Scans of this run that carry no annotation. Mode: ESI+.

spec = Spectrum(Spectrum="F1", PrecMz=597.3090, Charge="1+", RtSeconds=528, peaks=[
    (106.0547, 17),
    (123.0430, 17),
    (123.8931, 18),
    (184.0749, 26),
    (219.1770, 30),
    (233.2104, 15),
    (283.2602, 21),
    (295.1965, 38),
    (331.1296, 100),
    (357.1519, 19),
    (380.7847, 20),
    (406.2497, 22),
    (460.1863, 17),
    (480.6870, 20),
    (504.8478, 21)
])

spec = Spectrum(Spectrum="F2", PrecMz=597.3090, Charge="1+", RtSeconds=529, peaks=[
    (219.1855, 16),
    (269.1548, 14),
    (295.2035, 23),
    (319.2177, 11),
    (339.2522, 11),
    (353.2546, 12),
    (363.2808, 13),
    (365.1422, 11),
    (387.2465, 63),
    (393.2285, 11),
    (407.1056, 12),
    (409.2656, 20),
    (423.2844, 15),
    (451.2837, 12),
    (465.5668, 14),
    (467.1751, 24),
    (497.3311, 11),
    (509.3032, 19),
    (511.9006, 25),
    (521.3406, 15),
    (523.1722, 32),
    (536.4117, 28),
    (537.3249, 47),
    (538.3135, 20),
    (539.2561, 60),
    (540.2380, 14),
    (541.3548, 17),
    (553.2032, 20),
    (555.4409, 17),
    (561.5750, 26),
    (562.5986, 11),
    (564.4633, 44),
    (565.5201, 19),
    (578.5311, 37),
    (579.3646, 100),
    (580.4274, 32)
])

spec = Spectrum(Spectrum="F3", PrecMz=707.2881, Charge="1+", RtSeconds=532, peaks=[
    (184.0736, 25),
    (185.0781, 1),
    (649.4042, 18),
    (689.3020, 1),
    (707.2874, 100)
])

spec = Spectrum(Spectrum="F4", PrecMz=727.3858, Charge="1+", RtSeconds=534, peaks=[
    (183.1281, 5),
    (245.0656, 4),
    (377.2998, 6),
    (395.1537, 5),
    (413.1801, 4),
    (427.1811, 5),
    (439.2441, 5),
    (471.1230, 5),
    (475.5248, 4),
    (485.4952, 13),
    (501.5536, 8),
    (507.2343, 15),
    (575.3531, 6),
    (605.3761, 9),
    (637.5024, 6),
    (639.2974, 4),
    (642.4879, 5),
    (649.4766, 6),
    (651.4974, 8),
    (653.5424, 6),
    (655.4605, 9),
    (667.5861, 26),
    (669.3954, 100),
    (681.4413, 7),
    (693.4719, 13),
    (697.4747, 7),
    (698.6755, 5),
    (708.4744, 7),
    (710.0086, 4)
])

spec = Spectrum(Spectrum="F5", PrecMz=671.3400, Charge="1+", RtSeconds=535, peaks=[
    (181.0263, 18),
    (182.0297, 6),
    (245.0939, 5),
    (246.0977, 4),
    (283.1089, 6),
    (284.1126, 7),
    (313.1205, 20),
    (314.1238, 20),
    (315.1256, 9),
    (363.1747, 5),
    (369.1835, 45),
    (370.1867, 70),
    (371.1891, 45),
    (557.2073, 7),
    (558.2114, 37),
    (559.2134, 49),
    (613.2670, 5),
    (614.2732, 51),
    (615.2758, 100),
    (671.3363, 54)
])

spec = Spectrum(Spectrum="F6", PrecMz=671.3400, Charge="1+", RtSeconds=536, peaks=[
    (593.4299, 7),
    (613.4213, 7),
    (614.3609, 28),
    (615.3154, 100),
    (653.4673, 7),
    (654.5125, 5)
])

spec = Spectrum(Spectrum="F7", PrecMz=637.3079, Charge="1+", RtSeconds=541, peaks=[
    (337.0245, 7),
    (393.0871, 16),
    (469.1181, 5),
    (525.1802, 39),
    (581.2427, 100),
    (637.3005, 11)
])

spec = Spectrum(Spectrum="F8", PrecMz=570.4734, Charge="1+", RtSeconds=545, peaks=[
    (215.1281, 88),
    (311.2950, 100),
    (570.4736, 58)
])

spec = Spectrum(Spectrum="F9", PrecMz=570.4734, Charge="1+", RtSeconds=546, peaks=[
    (215.0953, 56),
    (311.3096, 100),
    (312.3534, 6),
    (371.2226, 4),
    (553.4080, 18)
])

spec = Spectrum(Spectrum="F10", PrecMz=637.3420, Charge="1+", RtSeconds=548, peaks=[
    (165.0316, 14),
    (241.0632, 7),
    (297.1259, 12),
    (353.1887, 100),
    (393.0876, 5),
    (525.1582, 7),
    (525.2250, 24),
    (581.2861, 88),
    (637.3445, 95)
])

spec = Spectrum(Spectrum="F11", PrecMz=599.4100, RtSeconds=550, peaks=[
    (133.0865, 9),
    (219.1747, 87),
    (220.1781, 100),
    (221.1811, 36),
    (543.1918, 7)
])

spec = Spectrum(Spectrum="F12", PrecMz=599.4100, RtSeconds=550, peaks=[
    (219.1670, 93),
    (220.1606, 100),
    (221.1508, 38),
    (525.1052, 5),
    (526.2239, 12),
    (580.8125, 7),
    (581.6788, 32),
    (582.4160, 44)
])

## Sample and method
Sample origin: Homo sapiens
Instrument: LTQ Velos ETD
Preparation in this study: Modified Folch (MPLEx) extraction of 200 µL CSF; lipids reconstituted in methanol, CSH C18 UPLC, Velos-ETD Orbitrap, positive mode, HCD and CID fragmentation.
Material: cerebrospinal fluid
Method: lipidomics LC-MS/MS positive mode
Clinical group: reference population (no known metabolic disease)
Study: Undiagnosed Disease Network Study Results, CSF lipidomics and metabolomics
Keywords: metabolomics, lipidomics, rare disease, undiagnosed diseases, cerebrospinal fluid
